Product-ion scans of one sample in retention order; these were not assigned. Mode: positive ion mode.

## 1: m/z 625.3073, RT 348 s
S >50% | 622.018
M 15-50% | 625.308, 623.021
W <15% | 437.206, 539.996, 477.981, 558.008, 438.209, 475.985, 211.091, 393.962, 227.124

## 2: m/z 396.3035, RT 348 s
S >50% | 236.233
W <15% | 237.236, 353.193, 371.203, 135.115, 247.081, 369.188, 95.084, 93.068, 231.087, 121.101, 81.071, 351.184, 229.071

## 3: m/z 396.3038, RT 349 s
S >50% | 236.233
M 15-50% | 371.204, 353.193, 247.081, 237.239
W <15% | 229.071, 135.115, 95.084, 93.070, 351.179, 369.191, 335.183, 121.098, 81.069

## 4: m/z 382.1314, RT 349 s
S >50% | 213.034, 379.327, 382.129
M 15-50% | 247.083, 335.138, 379.239, 380.331, 380.246, 95.084, 379.277, 361.314, 379.209, 135.114, 121.099

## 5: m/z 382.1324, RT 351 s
S >50% | 213.034
M 15-50% | 379.326, 105.070, 133.099, 123.116, 361.312, 247.080, 379.275, 335.142, 159.116, 369.189, 357.166, 121.098, 380.250

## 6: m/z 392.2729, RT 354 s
S >50% | 85.028
M 15-50% | 392.273, 333.200, 183.062
W <15% | 133.099, 105.069, 144.101, 91.052, 119.082, 203.177, 93.069, 133.063, 353.194, 95.085

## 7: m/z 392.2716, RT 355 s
S >50% | 85.028
M 15-50% | 392.273, 333.199, 183.062, 144.100
W <15% | 133.098, 105.068, 119.083, 203.175, 91.053, 133.062, 105.033, 95.085, 86.031

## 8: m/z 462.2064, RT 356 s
S >50% | 459.319
M 15-50% | 460.323, 149.057
W <15% | 459.275, 215.018, 334.089, 197.010, 105.033, 267.049, 285.057, 109.099, 399.067, 137.044, 371.069

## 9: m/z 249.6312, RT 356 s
S >50% | 215.019, 197.009
M 15-50% | 178.999, 160.988
W <15% | 117.001, 198.009, 180.003, 199.041, 216.023, 181.031, 202.011, 105.034, 233.028, 217.020

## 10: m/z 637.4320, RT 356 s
S >50% | 334.091, 635.420
M 15-50% | 319.220, 481.167, 149.057, 473.171, 321.106, 472.164, 273.216, 473.672, 337.098, 324.116, 482.175, 481.670

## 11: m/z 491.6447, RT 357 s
S >50% | 334.089, 149.057
M 15-50% | 105.032, 475.096, 371.072
W <15% | 335.092, 476.099, 215.018, 389.082, 285.059, 197.008, 267.049, 150.060, 178.998

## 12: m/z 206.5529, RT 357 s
S >50% | 197.008, 105.033, 178.999
M 15-50% | 160.988, 77.038, 95.049
W <15% | 198.011, 106.034, 116.998, 184.000, 95.032, 181.034, 150.981

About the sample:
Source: Homo sapiens
MS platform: impact
Study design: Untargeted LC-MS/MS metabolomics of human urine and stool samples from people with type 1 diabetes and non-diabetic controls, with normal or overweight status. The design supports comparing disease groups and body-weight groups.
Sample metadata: method: C18 RP-UHPLC, positive mode, Bruker Maxis Impact; material: Stool
Dataset: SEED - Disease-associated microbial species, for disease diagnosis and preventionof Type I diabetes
